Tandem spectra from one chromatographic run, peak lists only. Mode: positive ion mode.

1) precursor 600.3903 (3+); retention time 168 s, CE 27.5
strong (>30%): 133.0857 483.2520 542.3226
medium (5-30%): 128.3159 140.1909 153.3737 157.8462 177.1114 179.9743 209.6974 225.4788 235.1219 281.2487 344.3815 353.5631 554.5081 902.1483 1477.6189

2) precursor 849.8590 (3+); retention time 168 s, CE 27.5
strong (>30%): 177.1127 309.2795
medium (5-30%): 175.0965 239.1505 283.1757 283.2633 287.1505 307.2650 310.2833 327.2018 371.2288
weak (<5%): 221.1386 243.1223 308.2677 375.2021 415.2544 419.2316 463.2547

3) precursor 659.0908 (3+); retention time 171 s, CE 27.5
strong (>30%): 177.1126 307.2637 308.2667 309.2790
medium (5-30%): 137.0598 155.0711 175.0964 195.1230 199.0974 221.1384 239.1497 243.1239 281.2487 283.1758 287.1498 302.9249 327.2018 503.3096

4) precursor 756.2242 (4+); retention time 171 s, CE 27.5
strong (>30%): 309.2795
medium (5-30%): 239.1492 283.1770 283.2637 307.2640 310.2825 327.2029 331.1765 371.2298 415.2553
weak (<5%): 219.1232 221.1389 243.1230 265.2543 287.1490 419.2306 459.2822 551.3072

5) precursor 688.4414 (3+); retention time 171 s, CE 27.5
strong (>30%): 177.1126 307.2640 309.2792
medium (5-30%): 155.0705 175.0966 195.1231 199.0969 221.1389 239.1490 243.1231 263.2374 283.1761 287.1492 308.2677 310.2834 327.2020 371.2293 415.2564

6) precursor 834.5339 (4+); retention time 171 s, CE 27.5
strong (>30%): 281.2484 309.2794
medium (5-30%): 239.1502 283.1758 287.1491 307.2642 310.2832 327.2025 371.2288 419.2300
weak (<5%): 243.1243 283.2640 331.1781 375.2023 415.2562 463.2578 503.3134 507.2805

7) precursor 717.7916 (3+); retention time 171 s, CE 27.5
strong (>30%): 177.1127 307.2638
medium (5-30%): 155.0707 175.0973 221.1385 239.1496 263.2375 283.1760 283.2640 308.2679 309.2794 327.2016 371.2295 419.2289 459.2835 463.2560 507.2836
weak (<5%): 415.2562

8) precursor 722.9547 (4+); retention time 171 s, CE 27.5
strong (>30%): 309.2795
medium (5-30%): 239.1495 283.1761 283.2644 310.2830 327.2031
weak (<5%): 199.0973 221.1390 243.1236 287.1505 371.2284 375.2042 415.2559 419.2271 459.2833 463.2550 1571.4197 2107.7344

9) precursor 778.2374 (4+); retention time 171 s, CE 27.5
strong (>30%): 309.2797
medium (5-30%): 239.1499 283.1768 310.2827 327.2009 371.2288
weak (<5%): 219.1232 221.1389 243.1232 283.2638 287.1502 331.1761 375.2027 415.2557 419.2290 459.2839 463.2551

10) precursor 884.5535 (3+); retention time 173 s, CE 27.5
strong (>30%): 309.2796
medium (5-30%): 239.1499 283.1755 310.2830 327.2023
weak (<5%): 195.1234 199.0970 221.1392 243.1234 265.2535 283.2638 287.1508 331.1772 371.2275 375.2025 415.2552 419.2279 459.2796

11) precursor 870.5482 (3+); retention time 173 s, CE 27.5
strong (>30%): 309.2796
medium (5-30%): 221.1391 239.1497 243.1231 283.1761 287.1493 307.2641 308.2672 310.2831 327.2022 371.2287 375.2017 419.2286
weak (<5%): 195.1233 283.2639 331.1756 415.2545 463.2546

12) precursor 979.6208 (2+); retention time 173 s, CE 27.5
strong (>30%): 177.1126 307.2638
medium (5-30%): 137.0597 155.0699 175.0965 221.1381 239.1492 283.1759 283.2632 289.2535 308.2673 309.2794 327.2027 333.2788 371.2307 419.2294 463.2576
weak (<5%): 243.1234

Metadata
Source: Mus musculus
Mass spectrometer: Thermo Q Exactive Orbitrap
Study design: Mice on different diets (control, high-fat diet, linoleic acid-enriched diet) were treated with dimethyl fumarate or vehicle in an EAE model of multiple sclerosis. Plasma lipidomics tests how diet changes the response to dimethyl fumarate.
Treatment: vehicle
Medium: control diet
Material: blood plasma
This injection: diet: ctrl; sample source: Plasma
Dataset: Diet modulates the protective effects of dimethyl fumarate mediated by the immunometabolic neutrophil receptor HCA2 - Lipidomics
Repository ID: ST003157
